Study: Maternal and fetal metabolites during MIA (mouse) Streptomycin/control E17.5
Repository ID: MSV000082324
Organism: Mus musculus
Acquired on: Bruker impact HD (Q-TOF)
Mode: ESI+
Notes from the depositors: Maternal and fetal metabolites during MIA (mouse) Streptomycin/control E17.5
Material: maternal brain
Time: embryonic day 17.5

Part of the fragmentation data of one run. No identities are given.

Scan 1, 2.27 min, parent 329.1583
112.022  5 | 113.062  3 | 123.047  4 | 136.065  5 | 147.075  6 | 149.012  4 | 151.049  5 | 156.000  3 | 157.104  4 | 164.110  4 | 172.071  4 | 189.014  3 | 191.025  4 | 194.004  5 | 195.104  6 | 211.136  5 | 233.036  5 | 244.098  5 | 253.058  4 | 257.023  6 | 260.951  4 | 261.068  4 | 263.138  4 | 310.937  4 | 312.164  4 | 327.007  4 | 327.161  5 | 329.160  100

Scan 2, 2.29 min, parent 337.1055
80.038  6 | 106.065  10 | 117.094  10 | 131.040  8 | 136.021  9 | 138.035  8 | 146.065  8 | 147.116  7 | 149.061  16 | 151.097  11 | 171.081  10 | 171.977  5 | 190.984  7 | 222.183  5 | 237.048  8 | 256.143  13 | 258.205  5 | 266.055  10 | 277.145  13 | 299.000  8 | 310.071  12 | 310.904  10 | 317.217  10 | 337.104  100

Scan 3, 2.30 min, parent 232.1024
104.054  6 | 105.035  5 | 131.006  7 | 132.991  5 | 133.034  37 | 134.038  7 | 135.028  9 | 136.956  8 | 138.092  8 | 142.088  6 | 144.085  13 | 147.050  8 | 162.961  8 | 173.930  9 | 176.004  7 | 178.017  8 | 186.180  7 | 190.093  17 | 197.027  10 | 213.090  9 | 232.104  100

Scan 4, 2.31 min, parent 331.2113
84.044  4 | 121.084  6 | 144.124  4 | 146.855  4 | 148.072  4 | 149.061  7 | 159.094  4 | 160.094  6 | 174.119  5 | 184.081  4 | 202.089  6 | 206.065  4 | 211.067  3 | 214.097  4 | 216.064  3 | 244.104  6 | 249.043  3 | 255.122  3 | 268.225  5 | 269.138  4 | 296.051  6 | 305.898  4 | 306.002  3 | 317.819  6 | 321.129  3 | 329.159  16 | 329.194  15 | 331.210  100

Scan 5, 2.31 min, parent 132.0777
90.057  7 | 91.037  9 | 93.024  13 | 115.048  9 | 117.016  8 | 120.024  10 | 132.077  100

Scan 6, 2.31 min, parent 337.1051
143.072  9 | 147.043  5 | 165.012  5 | 183.154  7 | 184.052  6 | 189.103  6 | 198.102  7 | 201.009  11 | 202.052  8 | 202.094  6 | 213.192  9 | 217.168  8 | 220.030  7 | 235.011  6 | 235.074  9 | 254.068  14 | 265.090  10 | 273.129  5 | 286.021  7 | 289.137  12 | 300.101  6 | 302.913  6 | 313.012  7 | 317.127  7 | 329.150  11 | 335.150  6 | 335.232  8 | 337.108  100

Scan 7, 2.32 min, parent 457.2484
86.098  36 | 110.097  10 | 134.046  59 | 141.080  8 | 141.106  11 | 156.124  9 | 166.081  13 | 177.036  9 | 183.147  24 | 201.125  100 | 202.130  22 | 211.143  15 | 229.122  34 | 247.130  12 | 279.176  10 | 324.193  8 | 326.170  20 | 331.672  12 | 334.192  33 | 344.184  44 | 371.138  9 | 376.737  10 | 390.728  9 | 391.733  8 | 430.244  10 | 439.223  13 | 441.888  9 | 442.173  9

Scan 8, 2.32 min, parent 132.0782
86.052  8 | 86.098  35 | 90.058  12 | 113.965  9 | 120.027  8 | 121.938  4 | 129.029  4 | 132.078  100

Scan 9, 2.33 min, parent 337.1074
124.953  9 | 142.953  7 | 160.037  5 | 218.108  4 | 223.019  5 | 235.094  5 | 235.109  6 | 248.106  5 | 254.090  6 | 261.091  7 | 262.936  4 | 264.159  3 | 292.216  11 | 295.205  6 | 303.999  8 | 304.134  6 | 306.146  6 | 313.007  5 | 318.117  6 | 319.265  5 | 335.206  11 | 337.109  100

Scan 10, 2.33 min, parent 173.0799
131.929  12 | 132.004  8 | 148.053  10 | 149.946  12 | 150.021  14 | 158.094  10 | 173.080  100

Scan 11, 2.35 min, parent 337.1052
107.073  9 | 129.073  12 | 141.003  9 | 155.083  10 | 160.051  15 | 164.142  20 | 165.995  14 | 167.107  9 | 187.052  10 | 189.131  11 | 201.120  12 | 219.073  9 | 221.043  9 | 227.018  14 | 247.170  9 | 252.070  9 | 253.102  15 | 256.023  11 | 259.082  11 | 262.024  11 | 275.122  12 | 276.159  10 | 290.229  9 | 308.089  16 | 324.663  14 | 324.705  12 | 329.164  11 | 337.108  100

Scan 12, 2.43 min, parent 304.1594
79.054  7 | 86.003  7 | 98.016  5 | 133.007  6 | 148.040  7 | 155.112  7 | 160.116  9 | 177.097  6 | 182.100  6 | 191.113  8 | 192.976  9 | 200.168  16 | 204.940  6 | 215.967  6 | 225.057  6 | 226.124  6 | 229.985  10 | 232.108  5 | 237.043  7 | 246.116  14 | 248.104  6 | 258.114  6 | 262.963  5 | 276.147  8 | 287.148  9 | 302.144  13 | 302.265  8 | 304.161  100

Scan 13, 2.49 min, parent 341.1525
105.072  11 | 109.104  10 | 112.062  10 | 123.116  10 | 129.075  8 | 130.159  9 | 132.012  8 | 132.103  11 | 136.065  13 | 163.078  10 | 165.091  11 | 167.030  11 | 169.127  12 | 175.065  11 | 178.919  8 | 192.950  9 | 203.037  7 | 219.102  7 | 223.083  7 | 225.144  12 | 240.099  7 | 248.881  8 | 248.921  8 | 294.093  14 | 296.040  10 | 298.041  8 | 299.324  9 | 341.156  100

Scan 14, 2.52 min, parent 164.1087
94.065  21 | 116.010  3 | 116.960  3 | 118.068  2 | 123.125  2 | 140.030  2 | 141.030  2 | 145.109  2 | 151.068  2 | 164.108  100

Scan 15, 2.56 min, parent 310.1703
117.090  9 | 132.073  4 | 138.022  100 | 139.026  25 | 140.024  4 | 141.109  4 | 143.089  5 | 148.988  5 | 156.010  11 | 165.130  6 | 178.107  5 | 180.036  5 | 180.080  5 | 181.036  6 | 191.037  8 | 198.045  60 | 208.166  6 | 227.263  7 | 228.065  5 | 235.136  6 | 237.025  6 | 239.046  13 | 258.129  8 | 268.276  6 | 290.223  7 | 301.081  5 | 305.024  6 | 310.172  60

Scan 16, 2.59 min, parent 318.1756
105.036  4 | 123.080  3 | 135.120  4 | 137.044  4 | 139.081  5 | 169.070  5 | 184.971  4 | 193.103  3 | 193.995  5 | 195.141  5 | 197.102  4 | 214.181  13 | 233.103  4 | 240.143  8 | 248.000  4 | 253.102  4 | 263.045  7 | 272.165  8 | 275.203  5 | 276.078  4 | 277.084  4 | 279.051  4 | 279.982  6 | 287.163  5 | 300.228  5 | 301.058  4 | 313.903  4 | 318.175  100

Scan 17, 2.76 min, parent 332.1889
83.085  5 | 85.065  5 | 85.989  5 | 111.081  5 | 132.013  8 | 136.044  7 | 141.078  5 | 149.059  13 | 151.058  5 | 154.129  12 | 165.012  5 | 172.139  11 | 175.983  6 | 195.120  5 | 219.845  6 | 228.202  15 | 230.124  7 | 237.074  7 | 253.061  5 | 258.114  9 | 281.003  6 | 297.155  5 | 299.902  5 | 311.709  5 | 314.311  7 | 315.165  21 | 330.271  6 | 332.191  100

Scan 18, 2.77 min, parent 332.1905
76.021  4 | 97.104  6 | 123.079  4 | 143.008  4 | 149.062  23 | 151.050  4 | 153.095  4 | 158.120  4 | 161.101  4 | 164.058  4 | 172.114  4 | 178.126  3 | 179.045  4 | 185.075  4 | 212.114  9 | 214.056  5 | 228.149  7 | 230.124  9 | 239.033  4 | 272.131  3 | 275.106  4 | 297.175  4 | 299.201  6 | 315.167  6 | 328.392  4 | 330.220  7 | 330.305  9 | 332.191  100

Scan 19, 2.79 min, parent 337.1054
131.089  70 | 143.003  31 | 149.135  26 | 157.103  25 | 161.096  52 | 165.062  37 | 173.135  25 | 176.107  23 | 187.127  31 | 189.058  30 | 190.967  36 | 191.144  30 | 194.070  23 | 206.931  23 | 209.073  25 | 213.001  24 | 216.197  32 | 220.103  47 | 228.987  37 | 229.126  23 | 234.160  26 | 236.008  34 | 272.204  38 | 284.102  32 | 292.193  23 | 316.026  67 | 335.212  100 | 335.329  24

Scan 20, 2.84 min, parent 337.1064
99.114  6 | 105.034  6 | 107.086  5 | 109.064  5 | 119.085  6 | 132.011  10 | 135.126  6 | 148.157  9 | 154.964  6 | 171.030  8 | 176.145  5 | 188.119  6 | 195.007  6 | 197.116  6 | 203.111  8 | 219.176  7 | 251.151  14 | 286.158  6 | 290.212  8 | 301.219  11 | 309.082  6 | 319.911  7 | 322.258  5 | 335.044  5 | 335.131  6 | 335.173  6 | 335.222  9 | 337.108  100

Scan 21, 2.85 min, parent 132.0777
86.099  17 | 90.054  29 | 93.013  10 | 97.031  9 | 113.967  18 | 116.001  8 | 132.077  100

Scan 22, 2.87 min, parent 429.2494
112.004  4 | 129.131  5 | 136.064  6 | 138.028  4 | 163.040  5 | 164.116  4 | 181.047  15 | 191.111  15 | 209.119  55 | 210.124  4 | 219.099  5 | 235.947  4 | 237.114  100 | 238.113  9 | 265.186  4 | 273.153  6 | 293.176  81 | 321.672  5 | 355.174  14 | 356.181  6 | 360.986  5 | 365.252  5 | 408.001  4 | 411.164  5 | 411.238  57 | 412.238  13 | 414.222  6 | 427.301  4

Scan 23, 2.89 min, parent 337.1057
99.081  10 | 108.052  7 | 114.920  6 | 132.012  14 | 170.028  7 | 183.032  5 | 194.161  7 | 197.152  9 | 198.133  9 | 219.061  7 | 220.086  7 | 235.169  6 | 243.146  7 | 249.143  10 | 276.001  9 | 278.152  8 | 279.092  26 | 279.197  9 | 281.100  8 | 297.100  9 | 301.228  8 | 308.872  9 | 310.916  6 | 317.186  9 | 318.235  7 | 335.199  6 | 335.228  18 | 337.105  100

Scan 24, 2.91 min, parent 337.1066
96.090  7 | 133.103  7 | 138.025  7 | 148.037  8 | 149.041  8 | 159.119  12 | 191.148  7 | 201.050  25 | 215.105  7 | 235.096  9 | 237.994  9 | 245.077  9 | 246.074  7 | 247.062  12 | 254.018  9 | 257.998  9 | 272.911  8 | 279.049  8 | 279.094  73 | 284.112  8 | 290.132  10 | 292.920  7 | 293.063  7 | 299.123  7 | 331.983  7 | 334.754  9 | 335.218  15 | 337.106  100

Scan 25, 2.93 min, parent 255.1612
85.103  20 | 107.090  14 | 126.131  12 | 136.933  17 | 138.869  6 | 139.080  12 | 149.136  11 | 151.152  26 | 167.027  15 | 168.152  9 | 173.100  8 | 177.134  9 | 178.024  12 | 179.144  13 | 181.089  11 | 185.023  9 | 191.149  17 | 193.155  10 | 194.141  10 | 195.142  73 | 199.102  9 | 207.046  9 | 210.150  10 | 236.233  12 | 237.103  14 | 237.149  12 | 255.165  100

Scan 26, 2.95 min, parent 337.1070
121.068  10 | 128.074  10 | 131.005  12 | 136.037  10 | 136.088  11 | 147.098  8 | 148.025  10 | 155.072  11 | 187.106  11 | 195.181  8 | 197.929  15 | 213.171  13 | 224.223  9 | 234.127  11 | 234.980  11 | 243.982  14 | 249.076  8 | 259.210  17 | 261.034  12 | 262.054  9 | 279.091  9 | 286.077  14 | 300.079  11 | 309.117  11 | 311.053  9 | 316.932  10 | 335.212  11 | 337.103  100

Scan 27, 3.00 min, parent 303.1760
81.070  3 | 85.101  3 | 87.029  4 | 88.026  2 | 113.061  100 | 114.062  8 | 116.017  4 | 118.922  2 | 121.908  3 | 142.163  15 | 162.024  2 | 165.158  3 | 166.160  4 | 169.100  3 | 183.124  4 | 187.147  2 | 200.153  27 | 201.151  12 | 202.154  3 | 206.003  5 | 216.162  2 | 239.060  2 | 250.057  3 | 285.196  4 | 286.154  9 | 287.146  4 | 287.180  3 | 303.175  57

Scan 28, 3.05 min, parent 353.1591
100.025  7 | 132.012  5 | 152.083  5 | 157.109  6 | 171.120  5 | 197.841  5 | 207.146  7 | 210.115  5 | 221.040  6 | 224.041  5 | 234.923  4 | 238.111  7 | 264.951  6 | 271.217  4 | 281.195  6 | 294.180  4 | 306.906  7 | 308.236  13 | 316.241  5 | 319.251  6 | 331.077  6 | 343.125  5 | 345.184  6 | 351.138  4 | 351.180  10 | 351.248  10 | 351.278  5 | 353.157  100

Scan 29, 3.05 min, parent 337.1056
77.040  12 | 83.076  7 | 102.053  6 | 133.103  6 | 136.935  7 | 141.017  7 | 150.009  6 | 162.979  7 | 174.019  7 | 181.015  6 | 188.118  7 | 193.978  7 | 225.144  7 | 232.973  8 | 233.156  8 | 239.006  7 | 262.862  6 | 264.998  7 | 270.892  7 | 275.150  9 | 297.241  8 | 301.858  6 | 307.144  6 | 313.147  8 | 326.948  8 | 331.228  7 | 335.330  6 | 337.108  100

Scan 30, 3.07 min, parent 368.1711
88.020  13 | 91.056  10 | 115.062  4 | 117.061  4 | 128.068  4 | 134.026  14 | 143.088  7 | 159.080  4 | 169.026  4 | 169.108  5 | 206.107  5 | 219.116  4 | 219.180  4 | 233.134  5 | 244.008  5 | 245.138  10 | 247.147  7 | 247.861  4 | 279.119  11 | 280.130  12 | 300.133  4 | 309.006  4 | 311.744  6 | 334.014  5 | 349.197  4 | 366.186  6 | 366.233  6 | 368.172  100

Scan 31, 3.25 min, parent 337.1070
79.052  9 | 119.086  16 | 124.114  9 | 127.028  10 | 132.015  7 | 136.062  7 | 148.998  6 | 149.013  6 | 167.026  6 | 167.106  9 | 172.952  9 | 179.084  9 | 213.010  10 | 215.137  9 | 232.121  10 | 233.171  7 | 260.987  12 | 266.955  9 | 267.969  7 | 287.117  7 | 291.231  7 | 306.082  9 | 309.790  8 | 312.973  12 | 328.925  6 | 331.229  7 | 335.286  7 | 337.106  100

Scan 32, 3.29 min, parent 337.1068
82.027  5 | 122.027  5 | 133.068  4 | 142.048  6 | 151.078  8 | 151.146  5 | 183.020  8 | 185.056  5 | 189.092  5 | 195.101  5 | 201.005  6 | 213.165  5 | 214.879  5 | 219.945  6 | 220.062  6 | 221.239  8 | 239.023  8 | 244.999  7 | 289.097  6 | 299.199  6 | 312.082  8 | 315.046  6 | 319.133  6 | 320.198  5 | 321.181  4 | 335.134  9 | 335.190  7 | 337.107  100

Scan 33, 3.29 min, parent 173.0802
84.898  14 | 125.966  7 | 131.929  17 | 132.002  7 | 133.928  8 | 146.063  7 | 148.981  10 | 149.938  10 | 150.017  23 | 154.089  10 | 162.042  6 | 167.953  6 | 173.079  100

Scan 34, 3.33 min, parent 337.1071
99.079  11 | 134.085  6 | 152.019  7 | 164.120  9 | 187.101  8 | 192.995  11 | 207.179  11 | 211.070  9 | 211.136  10 | 215.134  7 | 237.189  9 | 268.113  14 | 285.167  6 | 286.036  8 | 296.173  13 | 297.049  7 | 299.038  8 | 302.871  13 | 304.180  14 | 305.184  7 | 309.067  6 | 319.182  7 | 319.348  7 | 321.226  11 | 335.150  7 | 335.222  16 | 335.283  16 | 337.104  100

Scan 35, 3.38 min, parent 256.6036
107.084  32 | 119.087  12 | 125.101  15 | 135.083  100 | 145.979  11 | 150.043  12 | 150.971  9 | 155.978  9 | 156.043  13 | 159.052  9 | 161.011  8 | 178.049  13 | 186.040  12 | 191.023  16 | 199.070  9 | 200.980  8 | 207.015  15 | 209.024  15 | 225.029  15 | 226.025  16 | 227.079  24 | 229.813  9 | 236.089  19 | 244.073  11 | 245.063  13 | 245.098  49 | 251.033  16 | 254.100  21

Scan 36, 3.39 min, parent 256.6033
98.973  11 | 107.085  16 | 132.959  10 | 133.062  12 | 135.082  73 | 136.077  11 | 145.987  11 | 163.019  12 | 164.152  10 | 169.054  24 | 177.017  12 | 177.057  12 | 178.058  22 | 190.064  20 | 207.010  18 | 207.091  8 | 211.016  11 | 223.049  17 | 225.025  10 | 227.076  12 | 231.146  12 | 232.998  16 | 235.004  11 | 236.013  10 | 236.084  26 | 236.154  7 | 241.087  9 | 254.101  100

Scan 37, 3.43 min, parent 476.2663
119.088  86 | 133.066  13 | 135.083  26 | 218.906  11 | 228.948  14 | 253.080  11 | 280.160  11 | 281.137  30 | 307.940  15 | 320.948  10 | 321.166  12 | 335.263  11 | 337.261  10 | 342.058  13 | 344.157  12 | 351.189  13 | 381.100  11 | 404.744  12 | 415.213  100 | 416.211  21 | 428.466  15 | 433.234  10 | 433.819  11 | 437.209  11 | 462.910  11 | 466.656  15 | 473.324  13 | 476.264  30

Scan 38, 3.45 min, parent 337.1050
104.961  8 | 113.100  7 | 125.070  7 | 159.009  12 | 163.017  10 | 195.116  7 | 227.047  10 | 239.958  5 | 240.093  9 | 243.100  9 | 255.092  8 | 256.010  7 | 262.917  8 | 263.000  8 | 264.911  9 | 284.896  7 | 289.137  12 | 297.983  8 | 303.229  6 | 304.088  12 | 319.214  7 | 320.158  10 | 332.230  12 | 335.141  10 | 335.184  9 | 335.219  17 | 335.273  11 | 337.103  100

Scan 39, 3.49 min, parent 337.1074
84.961  9 | 93.072  10 | 105.035  9 | 120.015  10 | 133.098  15 | 135.121  10 | 165.065  12 | 166.023  14 | 178.100  12 | 192.977  12 | 207.022  7 | 210.970  8 | 227.038  10 | 261.038  7 | 275.134  9 | 277.070  7 | 282.890  13 | 286.042  16 | 291.007  14 | 291.115  12 | 300.029  7 | 318.217  10 | 326.849  10 | 334.949  7 | 335.179  7 | 335.220  20 | 335.267  7 | 337.106  100

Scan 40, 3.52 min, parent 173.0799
104.008  11 | 130.016  9 | 131.922  7 | 132.003  7 | 149.943  8 | 150.017  26 | 163.049  8 | 167.087  11 | 168.958  9 | 169.031  12 | 169.927  5 | 173.079  100

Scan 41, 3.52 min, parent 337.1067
96.118  6 | 105.074  13 | 134.095  7 | 140.985  8 | 143.088  11 | 144.961  8 | 167.020  10 | 175.014  11 | 178.936  7 | 187.052  10 | 194.975  8 | 228.960  11 | 233.159  8 | 261.076  7 | 263.203  9 | 264.907  8 | 270.986  8 | 276.970  10 | 278.055  13 | 278.897  13 | 284.945  9 | 303.222  10 | 305.078  10 | 314.230  14 | 317.364  6 | 321.184  8 | 335.209  13 | 337.106  100

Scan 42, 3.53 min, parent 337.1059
91.056  5 | 109.103  4 | 143.014  4 | 145.099  4 | 147.080  4 | 191.141  4 | 209.032  3 | 210.897  4 | 217.104  6 | 234.995  5 | 249.006  5 | 254.974  3 | 262.843  3 | 267.057  4 | 275.989  6 | 281.868  5 | 285.211  5 | 291.139  5 | 292.088  4 | 311.144  5 | 317.163  3 | 319.248  4 | 326.746  3 | 335.041  6 | 335.185  4 | 335.225  8 | 335.268  4 | 337.106  100

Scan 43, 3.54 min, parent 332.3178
88.074  10 | 95.092  20 | 111.105  8 | 118.091  10 | 122.083  45 | 141.078  8 | 149.061  42 | 152.893  8 | 161.948  16 | 167.140  13 | 169.022  9 | 228.174  12 | 228.193  8 | 232.125  10 | 237.167  8 | 264.996  12 | 268.240  8 | 269.152  12 | 270.277  10 | 279.017  12 | 287.208  10 | 288.948  10 | 303.059  8 | 306.824  10 | 307.217  11 | 315.170  8 | 330.301  10 | 332.314  100

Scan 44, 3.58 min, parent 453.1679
97.066  5 | 124.996  4 | 135.090  8 | 136.885  5 | 154.939  5 | 184.077  6 | 223.859  6 | 240.116  5 | 243.039  5 | 244.089  7 | 280.267  10 | 300.027  4 | 300.085  7 | 303.999  5 | 311.262  59 | 312.265  9 | 313.273  4 | 320.224  4 | 325.293  5 | 340.135  4 | 384.298  7 | 391.137  5 | 406.090  5 | 410.112  4 | 430.738  5 | 434.279  11 | 451.312  4 | 453.168  100

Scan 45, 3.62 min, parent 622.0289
169.032  2 | 245.933  3 | 250.920  3 | 267.945  2 | 274.934  5 | 329.966  3 | 331.952  3 | 337.111  2 | 351.967  2 | 352.020  2 | 353.958  2 | 361.276  16 | 362.275  2 | 363.300  2 | 393.975  3 | 411.996  2 | 413.979  4 | 414.979  2 | 435.984  2 | 437.182  3 | 455.981  2 | 475.990  5 | 514.940  2 | 540.001  2 | 558.016  4 | 559.022  2 | 602.281  2 | 622.032  100

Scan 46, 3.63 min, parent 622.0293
95.080  2 | 104.110  3 | 125.990  3 | 136.069  2 | 149.131  2 | 189.134  2 | 196.009  2 | 204.957  2 | 208.927  2 | 244.907  2 | 290.875  2 | 310.181  3 | 315.953  2 | 329.952  2 | 332.324  3 | 349.774  2 | 361.273  23 | 362.274  4 | 363.282  2 | 383.006  2 | 393.970  5 | 413.981  3 | 455.995  2 | 466.231  2 | 477.986  4 | 540.004  11 | 558.010  5 | 622.030  100

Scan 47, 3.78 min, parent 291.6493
85.030  47 | 88.037  26 | 106.047  31 | 134.990  31 | 141.073  32 | 148.037  28 | 151.010  33 | 178.046  36 | 182.999  37 | 184.072  100 | 190.962  33 | 206.996  31 | 209.154  26 | 216.976  27 | 219.102  26 | 228.056  29 | 228.986  36 | 240.079  28 | 240.100  26 | 241.075  68 | 243.203  28 | 247.124  50 | 259.201  32 | 261.084  36 | 272.200  37 | 272.880  33 | 273.007  33 | 290.122  36

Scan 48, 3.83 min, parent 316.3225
104.072  2 | 105.096  1 | 106.092  1 | 109.064  1 | 109.104  1 | 136.927  1 | 147.020  1 | 148.124  2 | 149.065  3 | 151.148  1 | 187.116  2 | 190.968  1 | 199.108  1 | 203.170  2 | 214.956  2 | 215.925  1 | 228.965  1 | 248.098  2 | 271.124  1 | 287.062  1 | 287.254  2 | 288.716  1 | 296.297  51 | 296.335  2 | 297.301  20 | 298.313  3 | 314.308  45 | 316.322  100

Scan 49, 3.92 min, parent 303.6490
81.070  42 | 88.015  18 | 88.033  26 | 91.059  29 | 95.087  24 | 111.101  16 | 122.032  30 | 134.034  18 | 136.933  22 | 141.075  17 | 145.095  17 | 172.952  18 | 180.958  18 | 184.074  100 | 198.222  57 | 199.228  29 | 210.968  18 | 213.167  28 | 215.068  18 | 216.980  16 | 240.106  30 | 244.027  19 | 251.079  18 | 253.092  17 | 273.020  20 | 281.090  17 | 285.188  44 | 294.770  17

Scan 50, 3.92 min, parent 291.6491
79.055  49 | 86.096  31 | 87.100  32 | 104.109  98 | 125.001  49 | 129.066  51 | 139.035  38 | 147.118  35 | 154.923  31 | 162.946  44 | 167.051  31 | 172.955  40 | 180.963  49 | 184.069  100 | 188.071  40 | 190.967  32 | 198.957  40 | 201.054  38 | 210.973  61 | 216.977  48 | 234.986  33 | 240.103  88 | 249.187  31 | 254.996  81 | 282.806  48 | 283.131  31 | 283.160  56 | 284.961  42

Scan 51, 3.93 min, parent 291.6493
85.099  48 | 86.089  40 | 95.076  40 | 104.107  31 | 105.072  43 | 112.999  48 | 118.924  51 | 155.004  60 | 158.042  49 | 162.949  73 | 164.042  48 | 165.063  39 | 167.029  30 | 177.013  34 | 179.028  28 | 180.957  100 | 184.066  66 | 188.032  36 | 190.970  51 | 193.059  33 | 198.969  43 | 216.984  73 | 221.117  85 | 240.104  81 | 258.990  36 | 260.967  36 | 275.189  37 | 275.992  33
